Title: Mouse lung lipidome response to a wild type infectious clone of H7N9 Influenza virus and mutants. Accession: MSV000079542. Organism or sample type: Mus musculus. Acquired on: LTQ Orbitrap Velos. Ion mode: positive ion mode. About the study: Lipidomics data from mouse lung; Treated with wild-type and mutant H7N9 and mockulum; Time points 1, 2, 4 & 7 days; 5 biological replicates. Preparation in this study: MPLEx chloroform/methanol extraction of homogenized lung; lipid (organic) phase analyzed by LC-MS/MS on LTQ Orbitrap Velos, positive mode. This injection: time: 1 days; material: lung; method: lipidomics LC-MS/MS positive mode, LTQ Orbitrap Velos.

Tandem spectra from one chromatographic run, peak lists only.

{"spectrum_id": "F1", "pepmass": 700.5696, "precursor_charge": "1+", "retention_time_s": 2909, "masses": [184.0722,201.7671,201.7792,264.2661,276.2920,427.2939,608.1537,631.4517], "heights": [100.0,5.4,5.7,16.1,7.3,7.3,8.4,7.6]}

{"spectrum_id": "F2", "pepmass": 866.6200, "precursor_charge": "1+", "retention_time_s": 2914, "masses": [459.3595,582.0875,625.6398,681.6693,683.6914,706.5800,725.7277,728.6515,806.9291,807.6521,808.7483,829.7252,848.7781,849.6462], "heights": [8.2,13.4,9.6,100.0,15.1,7.8,8.2,14.9,14.7,22.7,20.2,8.2,42.3,9.4]}

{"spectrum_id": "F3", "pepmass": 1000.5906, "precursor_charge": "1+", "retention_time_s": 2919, "masses": [362.1315,479.5141,554.5646,728.4485,738.4583,744.5471,806.7042,818.1847,841.6371,924.4379,942.9647,943.7070,955.5031,982.6583], "heights": [22.8,23.8,18.3,100.0,27.6,55.2,24.8,41.4,23.9,26.1,25.9,18.2,34.1,74.1]}

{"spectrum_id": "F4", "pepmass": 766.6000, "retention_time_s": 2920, "masses": [183.9983,496.3463,583.5619,623.5809,624.6305,625.5498,626.5264,661.4873,707.5311,708.6141,721.5133,748.5798,749.6431], "heights": [13.7,2.6,1.4,6.6,13.5,100.0,2.2,1.0,4.8,3.2,5.1,1.5,1.2]}

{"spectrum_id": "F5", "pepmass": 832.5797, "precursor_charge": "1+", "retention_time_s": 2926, "masses": [184.0477,222.0658,355.1002,564.3869,587.5552,588.7275,647.6852,648.6995,731.6034,771.7045,772.5818,773.6377,787.6093,814.7520], "heights": [100.0,5.8,6.5,1.7,1.9,6.1,9.5,1.6,10.8,4.0,19.5,6.2,2.0,4.2]}

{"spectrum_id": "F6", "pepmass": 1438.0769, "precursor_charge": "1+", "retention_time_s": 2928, "masses": [706.6179,707.7786,720.6174,731.4298,732.6238,733.3080,746.6638,791.6936,817.7347,889.6877,915.6663,1379.1190], "heights": [93.3,1.7,13.6,1.4,100.0,4.7,15.6,1.2,1.7,5.7,7.5,6.8]}

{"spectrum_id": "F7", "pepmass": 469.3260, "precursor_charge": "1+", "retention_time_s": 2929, "masses": [184.1048,185.0243,270.1509,329.2358,339.3207,406.3894,409.3062,411.3872,423.4544,424.3830,433.3734,450.4442,451.3611,452.4546], "heights": [25.5,10.9,4.9,90.9,5.6,14.6,8.6,9.2,19.8,44.4,12.1,15.1,100.0,39.1]}

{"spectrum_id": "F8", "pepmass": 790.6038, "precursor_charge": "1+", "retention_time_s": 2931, "masses": [183.9741,526.3737,605.5469,606.3634,610.6816,649.5741,732.5997,772.6566], "heights": [11.7,1.1,100.0,3.4,1.7,17.0,14.4,2.7]}

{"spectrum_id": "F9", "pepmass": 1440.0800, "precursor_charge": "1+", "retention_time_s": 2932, "masses": [706.5996,707.6204,708.6124,720.5869,721.6071,722.6580,732.6184,733.6151,734.5834,746.6532,747.6451,748.6202,916.7225,1381.1024], "heights": [61.1,89.0,44.4,10.0,11.7,5.8,47.2,100.0,63.1,8.7,13.6,11.5,5.8,12.6]}

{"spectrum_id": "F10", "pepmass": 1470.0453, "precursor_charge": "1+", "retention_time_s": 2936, "masses": [706.6350,733.7048,734.7825,735.6569,736.6877,738.6283,748.6080,749.6622,764.0916,764.7300,1116.9000,1117.9537,1208.9674,1411.2273], "heights": [100.0,45.9,29.3,69.8,33.9,71.9,24.8,39.6,29.7,61.9,43.9,22.2,22.6,64.3]}

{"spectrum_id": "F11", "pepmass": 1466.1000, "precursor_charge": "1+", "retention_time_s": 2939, "masses": [732.6326,733.6255,734.6101,735.6714,746.6469,747.6201,748.6201,818.7281,819.8073,915.6840,916.7458,917.7079,1406.1649,1407.1104], "heights": [66.5,100.0,60.0,1.1,9.4,15.7,9.4,1.2,1.2,3.3,5.5,4.6,1.2,5.6]}

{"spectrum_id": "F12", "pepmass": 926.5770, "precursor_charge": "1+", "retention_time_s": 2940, "masses": [542.5571,586.4441,614.6869,669.3270,683.6941,694.5133,741.8546,758.5082,785.5591,866.5216,867.6292,874.6461,908.2343,908.9407], "heights": [36.9,28.1,20.4,26.8,44.4,27.7,26.0,20.6,31.9,52.0,83.0,24.7,21.0,100.0]}

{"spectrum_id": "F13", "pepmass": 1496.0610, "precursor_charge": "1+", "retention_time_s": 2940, "masses": [720.8522,732.6385,734.6326,746.7239,748.6957,762.8344,764.6840,778.6068,790.5930,855.5612,1129.5968,1130.5642,1143.0162,1437.2540], "heights": [13.6,76.9,18.5,21.6,100.0,15.6,90.9,38.7,40.7,24.4,27.1,18.3,28.2,22.0]}

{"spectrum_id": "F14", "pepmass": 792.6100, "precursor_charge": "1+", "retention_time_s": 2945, "masses": [183.9772,522.4504,605.7694,606.6241,607.5723,609.5360,623.5735,650.4885,651.6536,732.7811,733.6404,734.6338,754.6790,774.6029], "heights": [21.0,4.5,6.0,10.4,47.5,4.9,100.0,2.5,41.8,4.2,13.3,38.5,4.7,15.1]}

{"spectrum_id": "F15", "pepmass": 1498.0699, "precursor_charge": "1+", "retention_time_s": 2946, "masses": [732.7606,733.6846,748.6766,749.6736,750.6340,763.7950,764.6893,765.7531,766.6504,791.6846,792.7561,1131.7527,1132.4574,1439.2146], "heights": [36.9,25.0,30.8,13.6,23.1,10.4,16.7,14.7,100.0,13.2,19.6,51.8,16.1,29.3]}

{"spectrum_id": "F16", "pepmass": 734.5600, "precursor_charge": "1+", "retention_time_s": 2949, "masses": [184.0226,185.0219,186.0036,498.4761], "heights": [100.0,27.6,12.3,1.1]}

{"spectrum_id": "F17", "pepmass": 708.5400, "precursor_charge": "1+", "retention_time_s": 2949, "masses": [124.9994,184.0723,185.0760,186.0768], "heights": [2.6,100.0,24.5,12.1]}

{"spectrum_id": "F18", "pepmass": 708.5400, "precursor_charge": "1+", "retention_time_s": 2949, "masses": [184.0265,185.0219,186.0175], "heights": [100.0,33.1,15.3]}

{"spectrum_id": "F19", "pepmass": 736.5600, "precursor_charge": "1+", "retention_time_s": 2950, "masses": [124.9995,184.0722,185.0760,186.0767,187.0802,399.4696], "heights": [2.5,100.0,30.4,32.7,7.7,1.1]}

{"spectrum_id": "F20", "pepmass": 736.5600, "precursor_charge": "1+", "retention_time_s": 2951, "masses": [183.9580,184.9693,185.9985,187.0717,188.0439,478.4213,480.3142,677.5693,718.5979], "heights": [100.0,44.6,42.7,11.0,1.7,1.5,1.1,2.5,3.3]}

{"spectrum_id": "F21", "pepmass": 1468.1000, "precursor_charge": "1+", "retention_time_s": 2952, "masses": [98.9838,124.9992,184.0723,185.0760,186.0766,198.0877,733.5506,734.5581,735.5621,1297.1793], "heights": [1.2,4.2,100.0,19.6,10.3,1.5,1.5,1.4,1.2,1.1]}

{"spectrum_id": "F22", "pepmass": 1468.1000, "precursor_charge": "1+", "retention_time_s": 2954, "masses": [732.6366,733.6655,734.6694,735.6335,736.6335,746.7269,747.6609,748.6671,749.7006,750.6824,917.8058,918.7130,919.8163,1409.2900], "heights": [27.9,76.0,100.0,77.5,27.1,5.2,10.8,18.7,13.5,3.7,5.7,5.2,2.9,9.5]}

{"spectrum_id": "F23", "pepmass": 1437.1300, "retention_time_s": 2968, "masses": [704.7856,705.6615,706.4477,719.5312,732.6276,733.6158,734.7169,746.6720,835.8068,888.8273,915.6923,916.7372,917.8511,1378.1954], "heights": [4.1,66.1,1.5,3.4,100.0,5.9,1.3,9.2,2.1,1.9,83.2,5.1,2.3,1.7]}

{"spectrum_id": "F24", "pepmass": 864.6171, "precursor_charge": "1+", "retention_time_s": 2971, "masses": [184.0853,526.4398,562.1093,608.3278,657.8058,679.6621,712.5756,783.7793,804.7354,805.6699,806.6720,808.6049,828.6758,846.7618], "heights": [12.0,22.7,17.1,17.4,11.8,100.0,23.6,16.1,13.4,15.6,25.2,22.7,14.0,62.1]}

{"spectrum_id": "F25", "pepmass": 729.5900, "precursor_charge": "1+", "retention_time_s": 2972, "masses": [184.0386,524.6704,545.4811,546.5213,588.4498,669.5251,670.5450,671.4666,711.7357], "heights": [81.6,1.5,1.5,10.4,1.8,13.4,100.0,1.8,14.1]}

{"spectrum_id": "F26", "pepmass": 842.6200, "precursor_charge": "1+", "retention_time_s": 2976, "masses": [184.0716,478.4442,655.6952,656.7158,657.6424,658.5233,659.7435,701.6847,745.2340,782.7413,783.7256,784.6677,804.5680,824.7084], "heights": [5.2,2.9,9.2,14.6,100.0,3.8,2.8,5.1,3.7,11.5,15.7,78.5,2.6,14.8]}

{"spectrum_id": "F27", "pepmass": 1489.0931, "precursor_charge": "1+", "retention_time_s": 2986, "masses": [706.6431,707.6345,720.6711,721.6201,755.6515,756.7126,782.6721,783.6628,784.7114,796.6510,797.7594,966.7599,967.7822,1430.1752], "heights": [71.7,65.9,10.3,9.8,13.1,15.0,76.2,100.0,9.4,12.5,14.5,15.3,8.9,8.6]}

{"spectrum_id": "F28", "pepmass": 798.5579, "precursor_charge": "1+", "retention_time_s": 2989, "masses": [183.9778,184.8016,385.2563,414.2675,478.4228,496.4482,613.6450,615.6049,657.6553,738.6752,739.6510,740.6843,780.6052,781.6118], "heights": [83.4,2.4,7.5,23.9,7.1,5.6,9.5,3.6,6.0,6.5,15.6,6.7,100.0,5.0]}

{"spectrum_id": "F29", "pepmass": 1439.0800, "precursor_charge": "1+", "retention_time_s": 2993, "masses": [706.6610,707.6340,720.6521,721.6527,732.6808,733.6700,734.6759,746.6903,747.7656,889.8392,915.7991,916.8267,917.7400,1380.2269], "heights": [78.2,73.5,12.1,9.6,89.2,100.0,4.9,13.5,12.0,6.5,7.4,12.8,6.6,10.1]}

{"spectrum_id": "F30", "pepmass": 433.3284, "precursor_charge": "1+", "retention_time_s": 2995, "masses": [99.1084,127.0865,141.0608,148.9333,275.1345,289.0610,293.1223,307.2121,318.9122,320.8999,322.9030,370.3197,415.3926,416.2394], "heights": [14.3,60.4,56.3,19.3,96.7,100.0,35.0,32.7,8.7,55.8,40.5,4.8,17.4,8.5]}

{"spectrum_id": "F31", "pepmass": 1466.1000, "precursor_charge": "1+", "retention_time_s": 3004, "masses": [732.6335,733.6317,734.6243,735.6351,746.6371,747.6603,748.6163,759.6270,818.7214,915.6820,916.7159,917.7699,1407.2223], "heights": [68.5,100.0,65.5,1.5,9.0,14.2,8.5,1.4,1.5,2.7,7.0,5.3,6.5]}

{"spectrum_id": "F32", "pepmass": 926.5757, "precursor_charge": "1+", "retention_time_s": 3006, "masses": [493.4812,526.5562,670.2396,796.5073,823.0397,838.5823,863.5977,866.6815,867.7703,868.6593,870.6552,883.6567,890.6652,908.8167], "heights": [15.3,26.3,31.4,23.9,16.1,15.9,23.4,35.2,15.6,24.4,26.7,37.7,17.3,100.0]}

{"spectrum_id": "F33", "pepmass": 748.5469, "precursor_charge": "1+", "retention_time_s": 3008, "masses": [184.0163,359.2495,361.2841,364.3479,388.2888,390.2995,492.3371,496.3772,564.5913,565.6685,607.6661,688.5780,689.5814,730.5684], "heights": [100.0,2.0,11.5,3.3,52.9,7.1,1.9,3.9,2.2,3.4,4.0,10.0,9.4,45.7]}

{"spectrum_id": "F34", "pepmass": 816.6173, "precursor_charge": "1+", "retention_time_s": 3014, "masses": [183.9906,185.0004,629.6831,630.6857,631.6071,633.4644,675.5807,756.6014,757.5575,758.6176,760.8116,797.6177,798.6620,799.7432], "heights": [34.9,3.4,6.0,6.4,82.4,2.9,100.0,4.9,7.2,65.3,2.0,3.8,23.6,4.2]}

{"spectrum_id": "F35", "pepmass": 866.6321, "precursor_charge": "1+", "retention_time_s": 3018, "masses": [184.0952,679.5990,680.6677,681.6537,707.6479,779.6493,781.6632,784.6125,803.8990,804.6349,807.6189,808.7615,848.6648,849.6820], "heights": [7.5,7.6,5.9,100.0,5.8,9.6,28.1,19.2,7.7,5.8,14.7,25.3,21.4,6.1]}

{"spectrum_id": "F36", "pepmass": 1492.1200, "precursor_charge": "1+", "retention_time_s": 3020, "masses": [732.6460,733.6683,734.6238,746.7164,747.6541,748.6759,758.6788,759.6505,760.6450,772.6777,773.6602,774.6545,916.7212,1433.2434], "heights": [55.8,97.1,54.6,7.5,12.9,7.0,63.8,100.0,58.1,9.7,14.0,10.3,6.0,12.8]}

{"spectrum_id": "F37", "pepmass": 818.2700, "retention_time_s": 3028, "masses": [184.1460,281.1134,355.1885,371.1731,429.1635,445.2358,503.1680,519.2733,633.6852,676.6606,677.6863,741.3391,755.3495,800.7855], "heights": [19.0,48.2,33.5,38.9,54.7,27.6,100.0,23.3,35.7,47.4,17.9,43.5,28.5,12.9]}

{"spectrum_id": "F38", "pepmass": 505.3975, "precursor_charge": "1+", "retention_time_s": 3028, "masses": [266.3325,281.1122,283.0845,417.1416,419.4874,442.3911,445.6861,446.6841,460.4106,469.7649,486.5722,487.5294,488.3644,489.2548], "heights": [13.0,18.2,38.1,26.0,14.2,12.2,14.5,13.1,94.4,18.0,28.9,100.0,24.0,15.1]}

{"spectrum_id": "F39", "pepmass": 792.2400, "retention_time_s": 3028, "masses": [183.9706,281.0540,429.0708,431.0686,503.0531,504.1173,505.0991,606.6810,607.6276,650.5764,651.5649,742.4558,743.2860,757.2087], "heights": [17.7,11.7,10.9,12.6,14.1,14.2,32.7,26.5,24.1,85.5,100.0,14.6,52.0,25.3]}

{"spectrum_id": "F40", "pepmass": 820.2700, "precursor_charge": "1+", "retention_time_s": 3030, "masses": [183.9879,281.0713,429.0515,430.1496,431.1738,503.1821,504.2545,505.1240,521.1735,634.7828,743.2096,757.3125,761.5236,802.6650], "heights": [67.0,29.5,37.3,18.3,47.8,34.9,33.9,100.0,25.7,20.6,76.1,57.4,98.4,20.3]}

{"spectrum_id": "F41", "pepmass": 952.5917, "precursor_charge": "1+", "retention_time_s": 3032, "masses": [478.3780,649.6612,686.7498,695.5231,696.5221,702.5470,734.5189,758.7430,768.6826,794.9548,808.4563,892.8096,934.9293,935.7062], "heights": [34.1,42.2,32.0,30.5,28.2,83.3,72.9,49.8,31.2,36.3,28.8,37.4,100.0,61.6]}

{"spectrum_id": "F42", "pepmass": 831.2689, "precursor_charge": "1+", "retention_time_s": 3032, "masses": [91.0538,93.0697,95.0852,105.0694,109.1008,119.0849,124.9993,146.9811,184.0723,339.2882,489.2361,625.5155,647.4962,648.5004], "heights": [4.7,2.9,6.7,2.7,3.1,2.8,4.2,100.0,66.7,9.8,3.3,6.3,30.0,15.1]}

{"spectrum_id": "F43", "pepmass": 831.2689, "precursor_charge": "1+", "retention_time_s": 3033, "masses": [184.0096,647.5867,648.6042,770.9174,771.6189,772.5732,813.6345], "heights": [1.6,16.1,7.8,5.7,100.0,51.7,1.1]}

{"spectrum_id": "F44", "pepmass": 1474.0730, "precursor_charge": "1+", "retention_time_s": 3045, "masses": [560.5509,692.7369,695.5733,717.7626,735.7859,742.8929,743.6877,758.6484,759.3557,772.7961,941.8779,1192.7545,1301.0016,1347.1019], "heights": [7.4,9.4,8.3,71.1,12.6,19.8,23.0,100.0,7.2,21.1,97.6,6.6,9.1,9.6]}

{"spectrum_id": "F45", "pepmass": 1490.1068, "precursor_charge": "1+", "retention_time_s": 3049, "masses": [732.6006,733.2437,746.6917,758.6165,759.3803,772.6165,817.6879,843.7917,915.6888,941.7321,1431.2703], "heights": [91.2,3.0,13.7,100.0,3.4,13.2,1.7,1.1,4.5,7.0,4.7]}

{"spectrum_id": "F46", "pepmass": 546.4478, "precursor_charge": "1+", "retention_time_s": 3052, "masses": [333.3346,367.1067,447.3398,465.3136,470.4510,474.7905,483.3138,501.3731,503.4048,511.4939,527.5516,528.5881,529.4030,530.2805], "heights": [3.8,3.5,96.8,6.7,4.7,4.0,16.1,13.8,5.9,8.2,6.9,84.2,100.0,4.9]}

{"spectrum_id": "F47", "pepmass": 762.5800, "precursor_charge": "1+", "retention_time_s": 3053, "masses": [91.0537,95.0851,104.1063,120.9656,124.9993,164.0074,184.0722,185.0759,186.0766,187.0807,313.2721,463.2189,599.4974,621.4818], "heights": [1.8,2.1,2.0,24.0,6.1,14.9,100.0,16.6,16.4,2.0,7.4,2.1,2.5,13.1]}

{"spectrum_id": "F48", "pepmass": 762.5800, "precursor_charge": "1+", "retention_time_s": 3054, "masses": [184.0280,184.9857,185.9900,187.0695,355.0331,357.1688,373.0670,577.5713,621.5334,639.5095,703.7112,719.5314,720.2256,744.5966], "heights": [100.0,27.5,26.6,6.2,2.3,2.0,2.3,11.4,88.7,5.4,2.3,80.8,3.4,11.1]}

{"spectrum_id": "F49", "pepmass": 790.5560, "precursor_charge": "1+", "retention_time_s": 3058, "masses": [184.0256,184.8367,550.4124,605.6514,606.6633,648.6315,649.6351,732.7042,746.5912,747.5944,772.6719], "heights": [27.1,1.1,3.5,100.0,1.8,4.0,45.5,3.6,4.0,2.0,5.0]}

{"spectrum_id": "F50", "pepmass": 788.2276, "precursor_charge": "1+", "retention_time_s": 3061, "masses": [120.9656,124.9993,164.0075,184.0724,185.0760,186.0767,187.0801,339.2886,463.2179,625.5160,647.4973,665.5089,745.4742], "heights": [8.9,2.7,15.6,100.0,12.8,8.5,1.3,3.2,1.4,8.3,35.4,1.4,3.1]}

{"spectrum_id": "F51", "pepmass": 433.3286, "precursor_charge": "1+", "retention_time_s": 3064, "masses": [99.0765,127.0549,141.0750,148.9664,210.9453,275.0966,289.1528,293.2231,307.2227,318.9234,320.9405,322.8985,415.4622,416.4378], "heights": [17.9,61.4,67.0,20.6,6.6,100.0,90.6,28.9,30.8,4.7,30.3,21.8,9.2,5.2]}

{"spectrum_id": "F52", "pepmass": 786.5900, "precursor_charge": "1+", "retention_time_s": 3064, "masses": [120.9655,124.9993,164.0075,184.0723,185.0760,186.0766,623.5006,645.4805], "heights": [1.7,3.2,2.0,100.0,19.8,8.5,2.0,5.9]}

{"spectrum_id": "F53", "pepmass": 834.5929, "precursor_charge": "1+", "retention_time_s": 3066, "masses": [184.0462,208.0253,355.0358,356.1358,357.0920,627.6745,649.6179,747.5437,748.6093,773.6481,774.6011,775.6731,815.7760,816.6703], "heights": [100.0,6.0,3.6,2.5,2.8,6.3,46.5,27.2,2.8,2.6,7.2,3.6,4.2,8.4]}

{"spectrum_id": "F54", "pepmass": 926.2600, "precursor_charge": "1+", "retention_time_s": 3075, "masses": [343.0415,355.0428,429.1053,430.1243,431.2420,462.5357,503.2350,669.1080,670.4391,780.7246,839.5352,890.7789,891.4082,908.6122], "heights": [12.3,9.2,8.6,16.8,18.9,8.6,10.3,11.1,7.3,15.0,12.0,58.3,100.0,7.2]}

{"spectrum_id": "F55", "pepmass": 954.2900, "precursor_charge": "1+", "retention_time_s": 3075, "masses": [266.9891,281.1692,282.1981,341.0480,355.1999,356.1392,357.2637,371.0976,373.0844,429.1292,430.1696,431.1496,445.1142,891.2739], "heights": [28.7,37.5,17.2,21.5,59.3,69.3,20.2,32.0,17.5,51.8,84.3,100.0,37.5,75.4]}

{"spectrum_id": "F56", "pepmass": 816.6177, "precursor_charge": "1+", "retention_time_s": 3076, "masses": [184.0555,185.0994,629.6597,630.7847,631.6487,632.5411,675.6024,755.8511,756.6633,757.7449,758.6672,759.9042,798.8165,799.7177], "heights": [17.6,2.8,2.6,5.4,100.0,4.1,29.5,2.1,2.4,4.3,87.3,3.5,12.2,2.3]}

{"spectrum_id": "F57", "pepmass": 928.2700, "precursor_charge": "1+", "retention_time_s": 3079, "masses": [264.2419,268.8162,355.0876,357.0731,430.3057,431.2744,432.2990,586.6698,604.7329,766.9445,807.7188,893.2205,909.9358,910.7136], "heights": [13.8,9.4,8.5,11.0,11.3,22.0,10.0,17.8,16.7,10.3,7.1,100.0,7.3,15.8]}

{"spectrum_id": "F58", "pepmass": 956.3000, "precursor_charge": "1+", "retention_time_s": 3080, "masses": [355.0763,356.0408,357.0651,358.1061,373.1053,429.0947,430.1122,431.1385,432.0746,433.1009,447.1503,449.2911,613.6428,893.1803], "heights": [24.7,33.5,52.5,25.7,39.2,29.8,68.1,100.0,33.6,54.2,24.5,19.6,18.6,78.9]}

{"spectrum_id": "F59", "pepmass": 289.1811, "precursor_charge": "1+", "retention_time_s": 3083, "masses": [107.1436,179.2099,205.1467,207.0949,227.2263,228.1866,229.0857,233.2579,245.1884,247.1971,253.2461,271.2341,272.1815,273.0980], "heights": [16.3,9.0,5.3,16.9,12.3,7.4,28.1,9.4,5.7,7.1,14.1,100.0,41.5,6.1]}

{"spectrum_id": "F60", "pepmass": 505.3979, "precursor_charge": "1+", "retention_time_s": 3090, "masses": [151.0581,221.0858,281.1172,282.9845,343.0057,379.3006,417.1057,442.4205,445.4669,447.3613,459.5581,460.3517,487.4192,488.3070], "heights": [9.4,10.9,22.1,37.0,6.8,11.0,19.6,7.3,16.5,17.9,13.4,46.7,100.0,32.1]}

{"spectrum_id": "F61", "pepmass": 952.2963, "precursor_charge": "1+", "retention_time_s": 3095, "masses": [267.0831,281.1573,325.0258,341.1208,355.0862,358.8425,371.1450,429.0956,430.3041,445.1212,503.2560,519.2151,888.7385,889.4424], "heights": [7.8,16.1,3.5,18.1,65.4,4.6,28.0,100.0,5.1,11.4,15.4,4.2,4.5,27.2]}

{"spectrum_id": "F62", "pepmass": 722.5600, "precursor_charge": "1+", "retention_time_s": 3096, "masses": [124.9993,184.0724,185.0761,186.0767], "heights": [3.6,100.0,24.6,11.4]}

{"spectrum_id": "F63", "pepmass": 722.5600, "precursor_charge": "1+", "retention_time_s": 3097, "masses": [184.0333,185.0184,185.9958,362.2440,364.2562,598.5659,624.6552,659.6307,677.4807,704.5115,705.5909], "heights": [100.0,29.4,14.3,4.8,5.2,12.7,1.4,1.2,2.7,2.7,2.0]}

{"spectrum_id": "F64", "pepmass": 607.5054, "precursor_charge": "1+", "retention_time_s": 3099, "masses": [149.0949,261.3035,265.2681,266.2917,267.2272,279.2941,293.3241,309.2989,413.3561,519.5232,551.4044,571.5909,589.5746,590.7132], "heights": [4.1,4.4,5.1,5.6,8.4,100.0,3.6,4.5,6.1,4.5,39.5,4.6,27.0,4.6]}

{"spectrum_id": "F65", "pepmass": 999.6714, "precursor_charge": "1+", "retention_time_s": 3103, "masses": [468.3347,500.3269,686.2825,718.5061,904.6439,922.5801,936.5785,937.5746,940.3413,955.6877,967.8303,981.1285,981.8413,982.8060], "heights": [7.6,2.1,4.3,14.2,6.2,2.7,100.0,2.7,1.3,1.3,14.4,1.5,6.3,1.4]}

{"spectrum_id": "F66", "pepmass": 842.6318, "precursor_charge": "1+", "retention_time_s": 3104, "masses": [184.0501,305.9543,544.4876,655.7004,656.6224,657.6408,658.3578,659.4696,701.6885,782.7959,783.5834,784.6586,810.8190,824.5083], "heights": [3.2,5.5,4.5,10.0,14.2,100.0,5.4,3.1,9.6,4.2,23.6,30.4,2.0,9.0]}

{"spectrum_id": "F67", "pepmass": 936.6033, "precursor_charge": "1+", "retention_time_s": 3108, "masses": [478.5572,573.4277,603.7341,627.8191,631.7950,654.5250,690.6130,754.7010,775.8154,875.9506,878.6453,904.6106,918.5168,919.1437], "heights": [26.8,25.8,29.0,27.1,26.4,37.1,26.8,50.4,39.9,39.1,80.1,26.0,100.0,73.4]}

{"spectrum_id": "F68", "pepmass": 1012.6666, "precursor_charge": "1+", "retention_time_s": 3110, "masses": [519.6149,590.9353,635.1130,668.7159,711.4056,721.5267,754.7668,837.8370,872.4713,884.9530,924.9071,950.4723,956.6267,994.7135], "heights": [42.1,40.2,41.8,63.4,40.9,52.5,53.6,41.5,65.0,44.7,54.1,48.6,54.6,100.0]}

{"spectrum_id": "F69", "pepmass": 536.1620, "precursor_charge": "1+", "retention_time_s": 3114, "masses": [147.0650,149.0442,167.0546,221.0834,223.0625,225.0419,239.0939,281.0500,299.0605,326.9645,341.0164,344.9749,359.0272,415.0350], "heights": [4.0,57.0,13.5,12.8,11.3,4.0,6.6,75.8,100.0,5.6,9.9,23.7,15.4,45.3]}

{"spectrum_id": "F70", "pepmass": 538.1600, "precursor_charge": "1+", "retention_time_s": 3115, "masses": [281.0503,282.0611,283.0304,504.2270,505.1743,521.1375,521.9838], "heights": [9.1,5.4,12.1,2.2,39.9,100.0,1.8]}

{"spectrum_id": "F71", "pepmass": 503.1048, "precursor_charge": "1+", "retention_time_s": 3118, "masses": [147.0648,149.0441,167.0545,221.0831,239.0936,264.2673,281.0498,283.0293,299.0603,326.9641,341.0164,344.9745,359.0268,415.0355], "heights": [6.3,100.0,22.0,16.7,8.9,11.4,52.9,3.9,64.3,12.8,7.9,47.9,10.6,4.9]}

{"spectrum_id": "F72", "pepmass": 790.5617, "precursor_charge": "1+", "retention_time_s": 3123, "masses": [184.0788,480.4364,550.4348,605.6466,606.5912,648.6888,649.6259,730.6094,731.6821,732.6874,746.5942,747.5848,772.6487], "heights": [41.4,1.0,5.6,100.0,2.7,3.7,21.1,1.5,1.1,1.4,4.3,2.6,2.4]}

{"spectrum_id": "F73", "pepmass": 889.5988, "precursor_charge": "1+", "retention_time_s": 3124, "masses": [549.4671,629.6639,645.7722,704.5851,787.6511,804.6273,807.7561,826.8108,829.7209,830.7010,831.7100,833.5828,871.5643,872.5940], "heights": [12.8,41.9,18.5,86.2,15.7,79.7,100.0,16.9,29.2,41.5,35.9,15.5,84.1,24.8]}

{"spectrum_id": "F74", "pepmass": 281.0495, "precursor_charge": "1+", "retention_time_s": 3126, "masses": [121.0954,133.1426,137.0191,157.0517,203.1515,207.0528,221.1214,223.2534,237.2831,245.2314,253.1605,262.1763,263.2297,264.2027], "heights": [5.7,5.4,6.5,10.3,5.3,15.0,5.8,5.2,10.9,5.9,11.3,11.6,100.0,7.2]}

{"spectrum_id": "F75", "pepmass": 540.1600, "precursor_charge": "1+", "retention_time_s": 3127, "masses": [149.0442,151.0409,283.0470,284.0480,285.0439,299.0602,300.0605,301.0575,302.0583,303.0550,346.9727,417.0332,418.0321,419.0311], "heights": [62.0,48.5,74.1,27.7,27.8,30.1,29.1,100.0,37.0,46.5,23.4,23.1,22.3,67.2]}

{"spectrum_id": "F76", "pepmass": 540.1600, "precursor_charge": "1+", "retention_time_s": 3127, "masses": [281.0347,282.0305,283.0230,284.0475,285.0430,506.2466,507.1562,523.1495], "heights": [2.8,2.4,10.8,4.3,4.4,2.8,36.2,100.0]}

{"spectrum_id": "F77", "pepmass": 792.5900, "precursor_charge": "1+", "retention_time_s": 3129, "masses": [184.0264,185.0079,482.4765,551.3983,605.6816,606.6379,607.6027,650.7079,651.6171,652.4974,729.6891,749.5801,774.7478,792.5929], "heights": [100.0,3.4,1.2,1.8,2.1,2.3,15.7,2.5,94.2,1.9,1.2,1.3,1.7,18.6]}

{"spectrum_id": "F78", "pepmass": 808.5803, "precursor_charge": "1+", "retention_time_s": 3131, "masses": [184.0069,496.4608,552.4270,623.6412,624.6281,625.5840,747.5891,748.5935,749.5731,750.5779], "heights": [100.0,1.7,1.5,1.7,3.8,2.0,2.2,22.5,10.2,1.7]}

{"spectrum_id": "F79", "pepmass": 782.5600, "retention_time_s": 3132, "masses": [184.0398,496.3933,526.3643,598.5540,599.5464,641.6809,721.6377,722.5574,723.5629,724.5973,764.6632], "heights": [100.0,1.9,1.7,4.6,3.1,2.0,3.9,32.0,17.8,5.1,1.3]}

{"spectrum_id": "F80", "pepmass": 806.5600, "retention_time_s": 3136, "masses": [184.0165,621.6385,623.5614,746.6412,747.5632,748.5383,788.6998], "heights": [12.8,1.3,18.6,6.8,100.0,6.4,1.7]}

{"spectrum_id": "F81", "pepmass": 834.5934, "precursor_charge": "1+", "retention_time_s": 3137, "masses": [183.9906,355.0908,520.2688,589.5723,590.5734,627.6282,649.5549,747.5392,774.5891,775.6144,776.6060,789.5537,815.7162,816.7112], "heights": [100.0,3.2,3.4,3.3,10.2,4.0,28.0,11.3,15.8,8.1,4.4,2.8,2.6,5.8]}

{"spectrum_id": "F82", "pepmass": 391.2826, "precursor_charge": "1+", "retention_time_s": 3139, "masses": [113.1106,148.9976,166.9879,233.1363,247.2233,260.9797,279.1552,292.2699,293.3029,328.2681,331.3052,373.3828,374.4056], "heights": [31.6,95.3,23.3,1.7,1.1,19.4,100.0,9.8,6.4,1.8,1.2,11.5,1.0]}

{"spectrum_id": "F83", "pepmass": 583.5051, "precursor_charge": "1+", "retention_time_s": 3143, "masses": [201.0878,203.1987,267.1413,269.2569,271.3230,277.2838,279.2527,285.2603,287.2830,425.4615,491.5716,509.5599,547.6230,565.5861], "heights": [8.2,9.3,8.0,18.1,6.9,5.9,100.0,12.0,6.8,6.0,15.0,12.8,8.2,33.5]}

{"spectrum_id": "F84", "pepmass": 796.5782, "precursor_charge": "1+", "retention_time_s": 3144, "masses": [184.0511,185.0876,412.3767,505.3503,510.4316,526.3862,655.6172,673.5992,736.5862,737.5490,753.5842,754.6602,764.6447,778.7076], "heights": [100.0,2.1,3.5,1.8,2.1,1.8,17.3,6.8,2.4,6.6,58.9,1.5,3.0,2.8]}

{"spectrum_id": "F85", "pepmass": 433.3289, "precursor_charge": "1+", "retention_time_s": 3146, "masses": [85.0919,99.0715,127.0792,141.0784,149.0216,275.1196,289.0735,293.1425,307.1587,318.9539,320.9843,322.9094,415.3650,416.2623], "heights": [27.3,16.5,61.4,58.6,21.3,100.0,94.4,37.7,25.1,6.1,32.7,20.0,12.6,5.3]}

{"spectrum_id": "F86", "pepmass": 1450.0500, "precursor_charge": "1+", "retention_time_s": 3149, "masses": [509.5235,692.6549,716.6389,717.6460,732.7097,734.6476,758.9055,772.8284,941.5679,991.7947,1281.1752,1385.9993,1391.1740,1432.5562], "heights": [14.5,100.0,33.4,41.1,21.1,42.2,41.9,20.2,29.3,23.8,16.9,17.9,38.5,21.6]}

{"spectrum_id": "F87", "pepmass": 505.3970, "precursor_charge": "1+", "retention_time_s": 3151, "masses": [131.1433,174.0631,265.2924,281.1707,283.1707,301.1030,342.9960,416.9962,442.3845,447.4267,460.4419,462.2964,487.4893,488.3979], "heights": [11.2,11.5,10.2,12.2,16.3,15.7,11.5,19.5,14.2,49.2,48.8,11.4,100.0,39.2]}

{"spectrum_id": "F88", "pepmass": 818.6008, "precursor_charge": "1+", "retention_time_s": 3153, "masses": [184.0226,184.8348,508.5101,551.4426,605.6941,632.9800,633.6636,635.5801,677.5756,758.6497,759.6093,760.6592,799.8568,800.6831], "heights": [100.0,3.8,2.0,1.2,1.1,2.1,22.0,7.4,27.4,3.6,47.1,2.2,4.1,4.9]}

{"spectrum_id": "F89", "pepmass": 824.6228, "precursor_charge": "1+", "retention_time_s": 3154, "masses": [184.0281,184.9910,639.6656,683.7272,701.6874,742.7665,743.8248,761.7825,764.6525,765.5422,766.6450,781.7548,806.6735,807.5703], "heights": [53.1,13.2,23.9,15.6,5.7,7.0,7.1,10.9,14.7,56.8,100.0,10.2,44.7,10.2]}

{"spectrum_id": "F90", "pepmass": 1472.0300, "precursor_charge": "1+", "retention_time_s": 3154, "masses": [113.8470,184.0721,360.1964,631.8371,663.1508,804.5841,1031.8555,1053.7540,1146.8951,1158.4146,1298.5454,1321.4886,1375.6539,1388.6182], "heights": [7.7,100.0,8.2,6.7,6.2,8.2,6.3,7.4,6.1,10.9,12.8,7.5,9.0,6.5]}

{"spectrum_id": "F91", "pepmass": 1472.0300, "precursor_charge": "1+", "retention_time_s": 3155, "masses": [706.7220,720.6941,725.6593,765.7141,766.7570,769.8314,780.8489,851.9828,873.5437,949.8689,1258.0028,1328.8545,1412.1667,1413.1536], "heights": [52.1,5.9,3.3,3.3,100.0,10.9,12.7,4.5,11.7,6.9,3.2,3.2,3.2,7.4]}
